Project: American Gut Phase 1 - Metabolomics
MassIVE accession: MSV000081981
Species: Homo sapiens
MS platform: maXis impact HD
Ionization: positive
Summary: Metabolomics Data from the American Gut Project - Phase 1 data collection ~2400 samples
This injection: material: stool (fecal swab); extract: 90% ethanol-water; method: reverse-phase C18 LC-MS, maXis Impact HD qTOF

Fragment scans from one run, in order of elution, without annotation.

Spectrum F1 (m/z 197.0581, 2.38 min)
    101.9484;43
    117.0712;30
    124.0327;27
    125.0220;48
    126.0428;161
    133.0347;29
    139.0538;99
    142.0373;59
    146.0400;128
    155.0459;156
    168.0530;395
    169.0542;29
    189.1107;28
    197.0577;999

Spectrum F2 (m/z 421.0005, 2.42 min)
    96.0480;60
    209.1329;54
    221.0193;101
    223.0182;81
    238.9878;214
    240.9745;82
    253.1088;62
    284.2028;63
    319.0019;79
    344.2421;54
    356.3299;70
    415.0890;62
    419.0020;478
    421.0009;999

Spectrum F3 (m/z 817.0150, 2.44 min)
    163.0164;23
    206.0855;24
    220.0175;24
    221.0165;113
    223.0137;40
    238.9818;70
    240.9800;68
    417.9846;27
    419.0035;999
    420.0085;206
    421.0032;794
    422.0017;115
    422.9963;226
    423.9948;33

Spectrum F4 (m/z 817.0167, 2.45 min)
    221.0199;150
    238.9841;75
    240.9804;68
    387.1255;44
    418.9583;47
    419.0039;999
    419.1794;67
    419.9984;164
    420.9983;759
    422.0057;124
    422.9966;307
    424.0045;54
    644.0063;58
    732.7000;56

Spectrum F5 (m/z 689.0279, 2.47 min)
    86.0289;75
    185.9520;91
    238.9390;102
    293.0148;271
    296.1524;94
    345.9934;75
    417.1587;86
    419.0020;999
    420.9968;370
    501.0305;107
    505.6857;102
    540.0089;134
    609.0809;148
    612.1714;78

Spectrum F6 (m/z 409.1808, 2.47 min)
    140.0697;97
    174.1155;73
    183.0462;64
    194.1011;81
    211.0842;62
    271.1111;67
    271.2117;89
    283.1088;62
    311.2039;64
    355.1044;72
    362.8047;66
    374.1382;70
    407.1935;677
    409.1822;999

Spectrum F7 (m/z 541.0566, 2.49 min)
    92.0499;21
    108.0432;26
    116.0266;20
    156.0113;428
    157.0132;33
    271.0315;999
    272.0345;111
    273.0253;69

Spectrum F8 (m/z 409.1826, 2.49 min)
    349.1844;95
    350.1854;35
    407.1881;999
    409.1845;333

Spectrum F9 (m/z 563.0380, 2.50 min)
    147.0466;22
    239.0751;23
    271.0317;55
    273.0744;55
    293.0138;999
    293.0961;33
    294.0167;187
    294.1069;24
    295.0162;104
    296.0070;22
    311.0237;31
    334.0389;21
    345.0040;25
    481.2672;23

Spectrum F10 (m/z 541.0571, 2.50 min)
    116.0275;36
    156.0109;496
    271.0315;999
    272.0344;109
    273.0309;73

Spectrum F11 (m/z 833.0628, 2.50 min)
    293.0133;999
    294.0169;129
    295.0095;104
    311.0239;26
    563.0342;136
    564.0433;35

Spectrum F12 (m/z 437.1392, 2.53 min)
    145.0176;28
    177.0447;57
    189.0421;49
    203.0547;22
    233.0688;38
    251.0783;46
    263.0535;23
    265.0944;31
    278.1148;22
    335.1394;22
    379.1297;101
    435.1710;24
    435.2203;21
    437.1359;999

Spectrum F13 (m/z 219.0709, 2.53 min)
    113.0411;72
    126.0442;79
    139.0527;124
    143.0515;59
    146.0410;194
    148.0571;111
    154.9577;45
    155.0427;142
    159.0464;48
    161.0642;151
    168.0540;119
    181.0648;196
    190.0682;510
    219.0713;999

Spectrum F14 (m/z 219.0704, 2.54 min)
    139.0530;76
    146.0427;192
    148.0531;53
    155.0333;49
    155.0465;49
    161.0633;260
    168.0560;175
    177.0327;40
    181.0643;57
    190.0657;489
    192.0637;49
    207.0553;69
    217.0444;46
    219.0709;999

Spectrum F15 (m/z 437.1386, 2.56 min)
    145.0203;42
    189.0434;72
    221.0670;44
    233.0675;63
    252.9094;61
    304.0257;42
    347.0656;45
    361.1240;56
    381.1208;59
    389.2610;48
    393.1396;58
    435.1490;41
    435.1912;66
    437.1364;999

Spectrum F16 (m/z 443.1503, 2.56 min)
    195.0639;63
    199.0815;58
    204.0830;69
    211.1431;71
    289.0967;58
    314.1844;56
    347.1588;61
    375.3356;69
    385.1474;329
    386.1495;229
    399.1887;61
    426.1789;61
    441.1504;56
    443.1477;999

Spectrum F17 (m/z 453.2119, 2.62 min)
    393.2079;114
    451.2151;999
    453.2154;75

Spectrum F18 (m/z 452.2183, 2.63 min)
    393.2101;470
    394.2109;100
    452.2185;999

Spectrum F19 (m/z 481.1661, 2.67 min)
    168.0767;19
    173.0650;20
    174.0853;20
    184.8106;24
    186.1185;20
    207.0493;34
    220.0946;24
    272.1260;19
    277.0964;37
    379.1243;32
    423.1478;55
    423.2251;19
    478.1372;19
    481.1661;999

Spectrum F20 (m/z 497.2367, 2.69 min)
    146.0568;46
    193.1295;43
    219.0248;45
    224.9655;46
    236.0354;45
    244.9965;55
    267.1524;99
    284.0946;51
    382.1943;51
    404.8282;43
    495.1795;46
    495.2409;100
    495.3009;108
    497.2338;999

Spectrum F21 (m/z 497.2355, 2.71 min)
    214.0669;24
    214.1631;21
    233.0413;24
    277.1111;23
    375.1087;23
    378.7370;24
    393.1823;27
    430.4543;22
    437.2359;114
    438.2423;58
    465.7023;23
    495.1851;35
    495.2419;999
    497.2370;951

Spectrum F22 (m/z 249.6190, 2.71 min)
    119.0815;557
    124.0890;337
    163.0290;894
    163.0584;326
    168.0803;337
    181.0374;999
    183.0786;337
    183.1237;463
    189.0445;400
    196.0830;316
    205.0894;599
    207.1646;442
    227.1022;757
    233.0652;894

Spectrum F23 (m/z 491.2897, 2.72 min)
    87.0432;126
    89.0595;337
    103.0380;523
    133.0853;370
    175.0957;51
    177.1104;236
    191.0936;59
    221.1375;67
    309.1933;60
    437.2350;424
    473.2586;999
    474.2646;315
    475.2673;70
    491.2863;219

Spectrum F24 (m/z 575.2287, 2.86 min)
    133.0823;18
    167.0892;18
    363.1536;19
    385.4561;22
    449.2323;21
    473.5053;26
    517.2220;268
    517.2753;27
    518.2260;125
    519.2318;20
    572.0392;38
    572.3201;81
    573.2306;23
    575.2303;999

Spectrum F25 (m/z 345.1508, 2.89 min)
    97.0642;70
    118.0879;82
    157.0900;85
    185.1649;72
    200.0453;77
    213.1565;77
    227.0787;70
    244.1345;62
    245.0667;65
    312.1544;80
    326.1477;92
    327.0468;75
    343.2092;115
    345.1543;999

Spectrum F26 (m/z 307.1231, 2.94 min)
    90.0646;76
    138.0869;57
    139.0522;114
    144.0770;63
    146.0408;133
    168.0571;133
    181.0385;62
    181.0642;76
    203.0751;88
    225.0889;166
    233.0718;74
    247.1061;61
    256.1045;75
    307.1245;999

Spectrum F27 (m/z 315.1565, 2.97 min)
    89.0594;116
    133.0867;77
    144.0774;128
    155.0936;60
    163.0302;65
    189.0422;88
    198.0271;72
    251.0824;114
    259.0987;56
    267.0954;65
    292.1127;83
    293.1432;61
    294.1518;71
    315.1570;999

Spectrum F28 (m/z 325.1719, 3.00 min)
    126.0903;62
    136.0754;340
    137.0790;22
    164.0708;919
    165.0743;36
    182.0813;999
    183.0844;62
    323.1911;33

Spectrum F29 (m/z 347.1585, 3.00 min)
    98.0639;38
    123.0059;25
    141.0648;41
    168.0820;33
    199.0360;27
    204.0627;122
    268.1005;42
    290.0957;27
    292.1847;27
    311.1057;30
    327.8467;27
    327.9240;31
    329.1120;46
    347.1570;999

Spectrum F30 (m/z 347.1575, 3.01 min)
    130.0669;38
    182.0769;53
    188.0775;40
    192.1154;41
    199.1135;45
    204.0635;170
    217.0807;64
    225.0276;38
    226.0858;54
    242.0920;40
    331.0836;39
    345.1343;38
    345.2267;39
    347.1555;999
